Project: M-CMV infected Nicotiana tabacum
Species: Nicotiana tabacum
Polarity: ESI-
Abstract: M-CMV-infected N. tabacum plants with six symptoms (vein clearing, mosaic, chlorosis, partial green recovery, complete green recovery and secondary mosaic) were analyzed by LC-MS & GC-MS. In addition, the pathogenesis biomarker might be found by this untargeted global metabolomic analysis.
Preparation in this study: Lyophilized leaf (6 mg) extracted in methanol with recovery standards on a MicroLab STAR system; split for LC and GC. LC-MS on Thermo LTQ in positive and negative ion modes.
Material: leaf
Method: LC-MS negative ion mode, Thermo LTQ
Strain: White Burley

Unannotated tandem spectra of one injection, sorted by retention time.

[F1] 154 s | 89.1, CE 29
strong (>30%): 88.6

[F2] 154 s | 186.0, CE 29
strong (>30%): 123.9 124.9 146.9 148.0 166.0 166.9 167.8
medium (5-30%): 91.0 91.8 92.9 115.8 121.8 122.8 140.3 141.0 146.0 149.0 168.9

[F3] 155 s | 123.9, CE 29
strong (>30%): 61.6 79.8 123.9
medium (5-30%): 79.1 104.9
weak (<5%): 58.5 59.9 62.3 91.8 92.9 103.6 105.8

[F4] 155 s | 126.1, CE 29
strong (>30%): 125.9
medium (5-30%): 124.9

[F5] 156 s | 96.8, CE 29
strong (>30%): 96.7
weak (<5%): 52.8

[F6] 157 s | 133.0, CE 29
strong (>30%): 132.9
weak (<5%): 88.9 114.9

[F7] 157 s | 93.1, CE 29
strong (>30%): 92.7
weak (<5%): 73.0 73.9

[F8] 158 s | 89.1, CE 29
strong (>30%): 88.7
medium (5-30%): 87.8

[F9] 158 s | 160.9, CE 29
strong (>30%): 116.8
medium (5-30%): 72.8 96.9 100.8 112.8 114.9 130.8 132.8 142.9 161.0
weak (<5%): 58.7 82.8 88.9 98.7 129.0 132.0 141.8 159.4

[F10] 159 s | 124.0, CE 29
strong (>30%): 61.7 79.8 123.9
medium (5-30%): 79.1 104.9
weak (<5%): 59.9 77.6 90.7 91.8 92.7 95.2 104.0 105.9

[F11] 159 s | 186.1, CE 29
strong (>30%): 124.9 148.1 166.0 166.9 168.1
medium (5-30%): 90.8 91.8 92.8 115.8 116.9 122.9 123.9 135.9 141.0 146.0 147.0 149.1 186.0

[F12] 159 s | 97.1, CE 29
strong (>30%): 52.6
